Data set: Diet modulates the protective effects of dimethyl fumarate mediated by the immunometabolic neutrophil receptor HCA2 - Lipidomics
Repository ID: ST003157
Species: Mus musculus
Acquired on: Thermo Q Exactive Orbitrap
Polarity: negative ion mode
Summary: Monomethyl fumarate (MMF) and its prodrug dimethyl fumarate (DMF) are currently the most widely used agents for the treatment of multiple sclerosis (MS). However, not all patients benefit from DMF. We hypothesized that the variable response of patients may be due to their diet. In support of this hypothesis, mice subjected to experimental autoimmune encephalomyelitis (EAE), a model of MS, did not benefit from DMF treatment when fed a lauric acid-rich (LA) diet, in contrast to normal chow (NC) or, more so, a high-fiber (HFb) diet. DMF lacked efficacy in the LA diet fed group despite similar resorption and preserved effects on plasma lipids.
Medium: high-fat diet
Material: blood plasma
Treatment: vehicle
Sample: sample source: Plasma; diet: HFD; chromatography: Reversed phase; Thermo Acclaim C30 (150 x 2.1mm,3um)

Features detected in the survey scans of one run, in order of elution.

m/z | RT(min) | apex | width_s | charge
1517.125 | 8.45 | 2.5e5 | 13 | -
834.566 | 8.45 | 2.5e5 | 13 | -
2563.635 | 8.45 | 2.5e5 | 13 | 1
764.557 | 8.45 | 2.4e5 | 19 | -
2336.679 | 8.45 | 2.2e5 | 13 | -
2598.636 | 8.45 | 2.2e5 | 13 | 1
820.573 | 8.50 | 5.2e5 | 14 | -
2385.689 | 8.50 | 3.3e5 | 20 | 1
1861.084 | 8.50 | 2.2e5 | 13 | 1
806.534 | 8.50 | 2.2e5 | 16 | -
2439.666 | 8.50 | 1.9e5 | 13 | -
2522.665 | 8.50 | 1.8e5 | 17 | -
2452.673 | 8.50 | 1.7e5 | 14 | 1
2418.652 | 8.50 | 1.7e5 | 23 | -
2490.675 | 8.50 | 1.3e5 | 20 | -
1825.076 | 8.50 | 1.3e5 | 23 | 1
1000.551 | 8.50 | 1.2e5 | 19 | -
690.509 | 8.57 | 7.1e5 | 13 | 1
903.596 | 8.57 | 6.7e5 | 26 | -
1750.121 | 8.57 | 5.4e5 | 16 | 1
1647.130 | 8.57 | 4.5e5 | 16 | 1
890.593 | 8.57 | 3.5e5 | 17 | -
438.098 | 8.57 | 2.7e5 | 36 | -
1818.106 | 8.57 | 2.3e5 | 19 | 1
1715.118 | 8.57 | 2.2e5 | 19 | 1
771.520 | 8.62 | 5.6e5 | 17 | -
866.548 | 8.62 | 1.6e5 | 14 | -
659.513 | 8.73 | 3.7e5 | 14 | -
1632.116 | 8.79 | 5.5e5 | 14 | 1
1529.128 | 8.79 | 4.3e5 | 17 | 1
2527.650 | 8.79 | 3.7e5 | 23 | 1
2525.644 | 8.79 | 3.6e5 | 20 | -
908.563 | 8.79 | 3.2e5 | 13 | -
828.186 | 8.79 | 2.7e5 | 13 | -
1655.103 | 8.79 | 1.7e5 | 37 | -
767.486 | 8.85 | 7.3e5 | 16 | 1
746.514 | 8.85 | 6.6e5 | 13 | -
303.233 | 8.85 | 4.0e5 | 13 | -
1599.100 | 8.85 | 4.0e5 | 13 | 1
1625.119 | 8.85 | 3.2e5 | 13 | -
2405.685 | 8.85 | 2.6e5 | 20 | 1
880.600 | 8.85 | 2.5e5 | 13 | -
843.548 | 8.90 | 5.4e5 | 16 | -
842.547 | 8.96 | 5.5e5 | 13 | -
896.601 | 8.96 | 5.2e5 | 9 | -
2331.688 | 8.96 | 4.3e5 | 26 | -
884.565 | 9.06 | 2.9e5 | 27 | -
2332.689 | 9.11 | 6.4e5 | 17 | -
279.233 | 9.11 | 6.3e5 | 13 | -
802.705 | 9.11 | 5.3e5 | 13 | -
1551.101 | 9.11 | 5.1e5 | 17 | -
689.561 | 9.11 | 4.6e5 | 10 | -
1604.139 | 9.11 | 3.6e5 | 23 | -
1697.103 | 9.11 | 3.6e5 | 27 | -
697.483 | 9.11 | 2.1e5 | 20 | -
257.741 | 9.11 | 1.9e5 | 13 | -
819.549 | 9.16 | 6.7e5 | 27 | 1
773.533 | 9.16 | 4.4e5 | 11 | -
260.527 | 9.16 | 3.2e5 | 11 | -
859.534 | 9.16 | 3.2e5 | 17 | -
2334.685 | 9.16 | 2.3e5 | 30 | 1
2454.667 | 9.16 | 2.0e5 | 27 | -
260.415 | 9.16 | 2.0e5 | 17 | -
769.502 | 9.23 | 4.3e5 | 17 | -
293.176 | 9.23 | 4.3e5 | 20 | -
845.567 | 9.23 | 3.3e5 | 23 | -
1601.153 | 9.23 | 3.0e5 | 14 | -
1578.112 | 9.23 | 2.5e5 | 23 | -
263.417 | 9.23 | 2.0e5 | 20 | -
361.163 | 9.29 | 4.9e5 | 20 | -
2480.669 | 9.29 | 3.2e5 | 13 | 1
1603.130 | 9.29 | 2.6e5 | 17 | -
877.579 | 9.29 | 1.9e5 | 13 | -
2488.701 | 9.29 | 1.9e5 | 38 | -
554.515 | 9.34 | 6.6e5 | 13 | -
2463.701 | 9.34 | 6.1e5 | 13 | 1
818.543 | 9.34 | 5.8e5 | 13 | -
2505.676 | 9.34 | 4.2e5 | 20 | 1
2532.687 | 9.34 | 3.2e5 | 27 | -
2508.691 | 9.34 | 2.1e5 | 16 | -
848.546 | 9.39 | 5.9e5 | 30 | -
904.609 | 9.39 | 4.7e5 | 12 | 1
1032.540 | 9.39 | 4.5e5 | 12 | -
825.614 | 9.39 | 1.9e5 | 12 | -
886.620 | 9.45 | 7.3e5 | 28 | -
1718.156 | 9.45 | 4.3e5 | 16 | -
1476.857 | 9.45 | 1.6e5 | 16 | -
1747.112 | 9.45 | 1.6e5 | 28 | -
988.552 | 9.50 | 6.8e5 | 34 | 1
2415.760 | 9.50 | 5.9e5 | 14 | -
2389.751 | 9.50 | 5.8e5 | 18 | 1
1741.155 | 9.50 | 5.6e5 | 14 | 1
1704.141 | 9.50 | 4.4e5 | 34 | 1
787.576 | 9.50 | 4.3e5 | 14 | -
1648.156 | 9.50 | 3.8e5 | 13 | -
2457.734 | 9.50 | 3.4e5 | 10 | -
1728.140 | 9.55 | 4.7e5 | 18 | 1
2444.721 | 9.55 | 3.4e5 | 14 | -
2470.731 | 9.55 | 3.3e5 | 21 | 1
2459.738 | 9.55 | 3.0e5 | 18 | -
